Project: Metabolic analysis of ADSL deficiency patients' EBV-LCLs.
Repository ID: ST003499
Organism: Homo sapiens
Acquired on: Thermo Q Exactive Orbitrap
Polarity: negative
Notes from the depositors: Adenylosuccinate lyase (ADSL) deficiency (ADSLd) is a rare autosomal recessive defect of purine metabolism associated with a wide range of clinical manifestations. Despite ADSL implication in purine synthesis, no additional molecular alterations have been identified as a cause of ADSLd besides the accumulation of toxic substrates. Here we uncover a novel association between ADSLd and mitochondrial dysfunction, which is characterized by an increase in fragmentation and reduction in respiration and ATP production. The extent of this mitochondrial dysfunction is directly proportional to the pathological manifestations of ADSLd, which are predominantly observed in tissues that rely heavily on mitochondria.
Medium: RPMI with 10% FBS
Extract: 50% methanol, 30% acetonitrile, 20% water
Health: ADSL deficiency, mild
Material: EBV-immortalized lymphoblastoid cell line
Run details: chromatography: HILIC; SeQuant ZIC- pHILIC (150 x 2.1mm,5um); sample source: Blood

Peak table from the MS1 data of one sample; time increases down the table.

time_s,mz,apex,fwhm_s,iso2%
210,137.001,6.8e4,6,-
211,115.004,1.9e5,41,-
213,125.900,2.7e5,70,-
213,252.169,6.0e4,9,-
215,89.016,6.0e5,21,-
215,89.033,4.5e5,14,-
215,90.971,1.9e5,232,-
215,101.981,7.1e4,13,-
215,219.143,6.6e4,19,-
215,223.109,5.5e4,20,-
215,248.054,5.0e4,11,-
216,129.039,5.9e5,20,-
216,89.001,1.3e5,14,-
216,313.931,1.2e5,19,-
216,94.993,7.6e4,6,-
217,219.186,1.0e5,25,-
217,211.057,9.1e4,10,-
217,160.949,5.8e4,16,-
218,235.954,3.7e5,20,-
218,148.062,3.5e5,15,-
218,338.037,8.1e4,15,-
218,147.045,6.0e4,13,-
218,204.064,5.9e4,5,-
220,249.049,1.1e5,8,-
220,283.079,8.5e4,25,-
220,94.978,5.2e4,11,-
220,269.140,5.1e4,14,-
220,163.113,5.0e4,8,-
221,444.199,1.1e5,30,-
221,120.067,9.4e4,20,-
221,92.996,6.0e4,8,-
221,219.078,5.8e4,26,-
221,141.011,4.9e4,8,-
222,109.041,4.8e4,21,-
223,243.062,2.7e5,13,-
223,322.989,8.8e4,11,-
223,315.097,6.1e4,10,-
225,324.987,6.7e4,10,-
225,94.993,6.2e4,4,-
225,267.084,5.0e4,20,-
226,126.905,1.7e5,101,-
226,152.002,6.7e4,13,-
226,245.078,6.5e4,10,-
226,135.066,6.3e4,6,-
227,237.092,4.0e5,28,-
227,255.982,3.1e5,39,-
227,129.019,2.6e5,61,-
229,372.105,3.5e5,13,-
229,97.030,7.4e4,8,-
230,128.021,3.2e5,5,-
230,128.043,2.1e5,30,-
230,147.066,7.6e4,38,-
230,149.046,7.6e4,23,-
230,95.986,5.0e4,49,-
231,128.029,2.8e5,13,-
231,169.066,1.0e5,40,-
231,474.049,5.4e4,10,-
231,401.939,5.3e4,15,-
232,130.087,4.2e5,18,-
232,129.032,4.1e5,20,-
232,128.027,1.5e5,18,-
232,127.015,5.8e4,8,-
234,128.020,3.7e5,9,-
234,128.042,3.4e5,29,-
234,295.974,2.1e5,41,-
234,452.067,1.0e5,10,-
234,191.031,8.4e4,13,-
234,258.081,7.7e4,24,-
234,139.040,6.6e4,6,-
235,301.042,2.7e5,26,-
235,130.042,1.4e5,29,-
235,94.992,6.2e4,16,-
235,308.099,5.3e4,13,-
235,239.093,5.2e4,23,-
235,249.782,5.1e4,8,-
235,131.043,4.8e4,23,-
236,128.039,6.9e5,30,-
236,212.018,2.6e5,31,-
236,218.086,2.3e5,30,-
236,323.024,2.2e5,31,-
236,135.031,1.8e5,13,-
236,430.085,1.5e5,18,-
236,219.186,1.1e5,30,-
236,363.017,1.0e5,24,-
236,221.150,9.1e4,36,-
236,368.108,6.3e4,20,-
236,234.000,6.1e4,5,-
236,333.131,5.8e4,13,-
236,581.110,5.7e4,10,-
236,375.249,5.0e4,8,-
237,190.010,6.0e5,35,-
237,115.004,2.2e5,67,-
237,128.017,1.4e5,14,-
237,215.838,6.3e4,11,-
237,269.249,6.0e4,11,-
239,361.947,9.5e4,29,-
239,239.065,6.5e4,20,-
240,303.000,1.6e5,29,-
240,303.997,1.2e5,25,-
240,116.960,7.9e4,9,-
241,227.961,2.4e5,26,-
241,379.978,1.6e5,29,-
241,280.063,1.5e5,24,-
241,219.143,7.7e4,6,-
241,259.082,5.3e4,26,-
242,80.012,4.3e5,116,-
242,128.052,3.6e5,9,-
242,128.046,1.4e5,20,-
242,331.116,6.3e4,5,-
242,183.139,5.1e4,43,-
244,140.986,1.5e5,26,-
244,110.036,6.8e4,16,-
244,255.088,6.1e4,9,-
244,165.991,5.3e4,19,-
245,257.078,5.6e5,24,-
245,128.050,4.8e5,20,-
245,85.030,4.2e5,6,-
245,95.980,4.1e5,88,-
245,180.813,1.9e5,112,-
245,114.936,1.6e5,29,-
245,349.126,1.3e5,23,-
245,94.993,6.9e4,11,-
245,223.798,5.8e4,8,-
245,191.013,5.3e4,28,-
246,128.032,5.4e5,16,-
246,127.996,1.4e5,6,-
246,208.028,8.2e4,25,-
246,366.167,8.0e4,20,-
246,249.782,6.8e4,14,-
246,99.082,6.5e4,8,-
246,219.140,6.2e4,10,-
247,73.030,4.9e5,10,-
247,82.030,9.6e4,48,-
247,428.988,8.0e4,31,-
247,153.056,5.3e4,31,-
249,128.022,3.1e5,10,-
249,176.817,2.7e5,109,-
249,226.084,2.3e5,13,-
249,151.021,1.1e5,24,-
249,128.045,1.1e5,24,-
249,317.079,9.7e4,26,-
249,135.971,7.5e4,10,-
249,172.024,6.9e4,7,-
249,225.934,6.5e4,8,-
249,163.113,5.3e4,9,-
250,155.010,3.0e5,29,-
251,111.020,4.4e5,44,-
251,85.030,4.3e5,26,-
251,128.075,1.3e5,26,-
251,176.056,7.7e4,16,-
251,510.246,5.7e4,14,-
252,297.071,2.8e5,12,-
252,339.123,1.2e5,28,-
252,111.045,8.4e4,81,-
252,103.015,8.1e4,15,-
254,224.023,1.1e5,25,-
254,115.051,5.5e4,11,-
254,304.005,4.9e4,14,-
255,98.025,5.8e5,180,-
255,281.112,9.5e4,11,-
255,249.171,8.7e4,136,-
255,163.076,5.3e4,28,-
256,187.072,3.8e5,30,-
256,76.970,2.9e5,48,-
256,216.830,7.3e4,40,-
256,130.103,5.0e4,11,-
256,207.830,4.9e4,15,-
257,73.030,4.7e5,13,-
257,84.046,6.9e4,26,-
259,168.028,2.1e5,33,-
259,219.185,1.2e5,23,-
259,146.052,1.1e5,25,-
259,88.049,9.6e4,168,-
259,251.148,6.1e4,20,-
259,239.093,5.7e4,18,-
259,247.083,4.8e4,9,-
260,132.868,1.6e5,55,-
260,134.865,1.2e5,50,-
260,177.040,5.8e4,30,-
260,201.113,5.0e4,20,-
261,144.030,5.2e5,31,-
261,189.040,3.1e5,29,-
261,126.020,2.8e5,31,-
261,76.970,2.8e5,9,-
261,262.145,8.3e4,129,-
261,245.103,4.9e4,25,-
262,102.056,6.4e5,18,-
262,176.002,2.2e5,28,-
262,208.020,8.9e4,25,-
262,190.016,8.5e4,153,-
262,202.109,7.6e4,19,-
262,177.034,6.1e4,29,-
262,160.098,4.8e4,14,-
264,116.929,3.5e5,8,-
264,139.051,6.2e4,10,-
264,277.145,6.2e4,24,-
264,264.109,6.1e4,14,-
264,219.208,5.9e4,67,-
265,74.025,2.7e5,34,-
265,231.024,2.2e5,26,-
